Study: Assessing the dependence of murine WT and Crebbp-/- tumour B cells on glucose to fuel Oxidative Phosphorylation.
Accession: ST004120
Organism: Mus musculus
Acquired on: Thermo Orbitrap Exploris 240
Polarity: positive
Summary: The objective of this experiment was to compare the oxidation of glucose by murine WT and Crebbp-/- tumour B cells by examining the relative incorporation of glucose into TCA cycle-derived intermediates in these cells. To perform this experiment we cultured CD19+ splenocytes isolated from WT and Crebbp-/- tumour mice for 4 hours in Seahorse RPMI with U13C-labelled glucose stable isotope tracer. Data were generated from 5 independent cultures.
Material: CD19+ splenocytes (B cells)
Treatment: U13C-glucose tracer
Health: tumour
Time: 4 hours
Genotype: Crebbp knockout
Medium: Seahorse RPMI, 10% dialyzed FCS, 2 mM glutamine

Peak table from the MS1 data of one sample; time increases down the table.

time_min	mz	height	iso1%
8.20	286.201	6.2e4	-
8.20	182.190	5.4e4	-
8.21	213.095	8.6e5	-
8.21	192.024	4.5e5	17
8.21	424.187	3.2e5	-
8.21	317.083	3.1e5	-
8.21	107.053	2.7e5	-
8.21	530.271	1.4e5	36
8.21	78.046	1.3e5	-
8.21	381.130	1.2e5	-
8.21	304.595	8.1e4	-
8.21	822.811	8.0e4	-
8.21	172.110	5.9e4	-
8.21	179.064	5.3e4	-
8.23	250.051	9.5e5	11
8.23	170.042	3.1e5	-
8.23	295.114	2.0e5	-
8.23	226.038	1.9e5	-
8.23	339.078	1.8e5	-
8.23	178.123	1.7e5	-
8.23	403.112	1.4e5	-
8.23	216.063	1.3e5	-
8.23	544.149	1.2e5	-
8.23	339.065	9.5e4	-
8.23	394.189	9.2e4	-
8.23	362.158	7.7e4	-
8.23	182.085	7.4e4	-
8.23	483.124	7.0e4	-
8.23	238.045	6.4e4	-
8.24	480.114	3.2e5	35
8.24	213.092	3.1e5	-
8.24	168.069	1.7e5	-
8.24	317.096	1.4e5	-
8.24	212.052	1.4e5	-
8.24	464.136	9.8e4	-
8.24	361.060	8.7e4	-
8.24	148.036	8.7e4	-
8.24	380.174	8.3e4	-
8.24	238.107	8.1e4	-
8.24	309.129	7.0e4	-
8.24	92.071	6.9e4	-
8.26	822.436	1.2e5	-
8.26	206.102	9.1e4	-
8.26	582.273	8.3e4	-
8.26	146.081	6.9e4	-
8.26	226.180	6.6e4	-
8.26	209.154	5.5e4	-
8.27	118.061	2.1e5	-
8.27	397.095	6.5e4	-
8.27	249.108	6.4e4	-
8.29	353.109	4.7e5	-
8.29	513.139	2.4e5	-
8.29	425.179	2.1e5	-
8.29	461.139	1.8e5	-
8.29	375.091	1.6e5	-
8.29	516.127	1.1e5	-
8.29	245.113	8.5e4	-
8.30	656.253	2.8e5	-
8.30	491.157	2.5e5	-
8.30	98.060	1.2e5	-
8.30	325.610	1.2e5	-
8.32	587.249	1.6e5	-
8.32	400.124	1.5e5	-
8.32	369.074	1.5e5	-
8.32	379.097	1.4e5	-
8.32	212.139	1.1e5	-
8.32	212.054	1.0e5	-
8.32	184.102	9.6e4	-
8.32	495.121	8.6e4	-
8.32	306.130	8.4e4	-
8.32	279.159	7.6e4	-
8.33	417.143	9.2e5	17
8.33	377.151	3.3e5	-
8.33	184.088	2.0e5	-
8.33	307.576	1.9e5	-
8.33	628.231	1.7e5	-
8.33	474.142	1.5e5	-
8.33	226.993	1.3e5	-
8.33	228.037	1.0e5	-
8.33	297.160	1.0e5	-
8.33	433.117	9.8e4	-
8.33	536.153	9.8e4	-
8.33	281.057	9.1e4	-
8.33	389.114	9.1e4	-
8.33	331.202	8.9e4	-
8.33	244.191	7.7e4	-
8.33	425.188	5.7e4	-
8.35	175.123	6.5e5	-
8.35	184.108	4.6e5	-
8.35	386.113	2.8e5	-
8.35	487.073	1.6e5	-
8.35	398.161	1.2e5	-
8.35	327.572	9.6e4	-
8.35	163.075	8.7e4	-
8.35	130.086	7.5e4	-
8.35	403.634	6.6e4	-
8.35	297.243	5.3e4	-
8.36	550.206	8.3e5	19
8.36	606.250	7.3e5	33
8.36	297.588	5.1e5	36
8.36	184.063	5.1e5	-
8.36	184.085	3.9e5	-
8.36	147.092	3.5e5	-
8.36	449.088	2.3e5	-
8.36	339.108	2.2e5	-
8.36	531.137	2.0e5	-
8.36	98.984	1.9e5	-
8.36	91.785	1.7e5	-
8.36	395.144	1.5e5	-
8.36	323.175	1.5e5	-
8.36	308.579	1.5e5	-
8.36	336.577	1.4e5	-
8.36	592.162	1.1e5	-
8.36	220.133	9.0e4	-
8.36	286.591	7.9e4	-
8.36	531.081	7.5e4	-
8.36	126.055	5.5e4	-
8.38	125.000	3.3e5	-
8.38	638.194	2.9e5	-
8.38	425.045	2.5e5	-
8.38	368.137	2.4e5	-
8.38	294.580	2.2e5	-
8.38	600.209	1.7e5	-
8.38	572.188	1.4e5	-
8.38	390.103	1.3e5	-
8.38	392.135	1.2e5	-
8.38	229.199	7.8e4	-
8.38	76.076	7.2e4	-
8.38	102.091	7.0e4	-
8.39	403.132	2.9e5	-
8.39	86.097	2.1e5	-
8.39	364.101	1.8e5	-
8.39	413.119	1.8e5	-
8.39	270.148	1.4e5	-
8.39	245.150	1.3e5	-
8.39	224.128	1.1e5	-
8.39	98.791	1.1e5	-
8.39	394.189	9.2e4	-
8.39	109.076	8.2e4	-
8.39	388.197	8.0e4	-
8.39	269.211	7.0e4	-
8.41	136.051	3.6e5	-
8.41	311.599	3.0e5	-
8.41	355.058	2.1e5	-
8.41	372.090	1.8e5	-
8.41	339.080	1.1e5	-
8.41	361.099	7.0e4	-
8.43	263.050	4.3e5	-
8.43	222.029	3.9e5	-
8.43	339.093	3.0e5	-
8.43	308.591	2.0e5	-
8.43	162.076	1.2e5	-
8.43	269.566	1.0e5	-
8.43	394.353	8.3e4	-
8.44	284.033	3.8e5	-
8.44	361.075	2.8e5	18
8.44	184.089	1.6e5	-
8.44	386.100	1.4e5	-
8.44	213.018	1.1e5	-
8.44	345.133	1.1e5	-
8.44	174.112	6.0e4	-
8.44	350.327	5.7e4	-
8.44	212.143	5.4e4	-
8.46	161.107	8.5e5	-
8.46	116.034	4.5e5	8
8.46	137.055	4.2e5	-
8.46	488.095	1.6e5	-
8.46	472.118	1.4e5	-
8.46	329.005	1.1e5	-
8.46	366.024	1.1e5	-
8.46	538.162	8.2e4	-
8.46	315.301	7.9e4	-
8.46	479.246	7.6e4	-
8.46	551.116	6.3e4	-
8.46	520.183	6.2e4	-
8.46	350.588	6.0e4	-
8.46	139.050	5.7e4	-
8.47	88.039	9.6e5	11
8.47	340.028	4.7e5	-
8.47	305.029	3.4e5	18
8.47	438.067	1.5e5	-
8.47	565.179	8.9e4	-
8.47	294.567	8.6e4	-
8.47	184.086	8.0e4	-
8.47	388.342	5.7e4	-
8.49	74.024	1.7e5	-
8.49	212.022	9.3e4	-
8.49	516.117	8.4e4	-
8.49	311.034	7.9e4	-
8.49	444.002	7.1e4	-
8.49	315.123	6.7e4	-
8.49	385.197	5.8e4	-
8.49	308.197	5.0e4	-
8.50	456.201	1.3e5	30
8.50	96.045	1.0e5	-
8.50	156.027	9.0e4	-
8.50	439.211	6.7e4	-
8.50	246.117	5.6e4	-
8.50	269.248	5.5e4	-
8.52	178.009	4.1e5	-
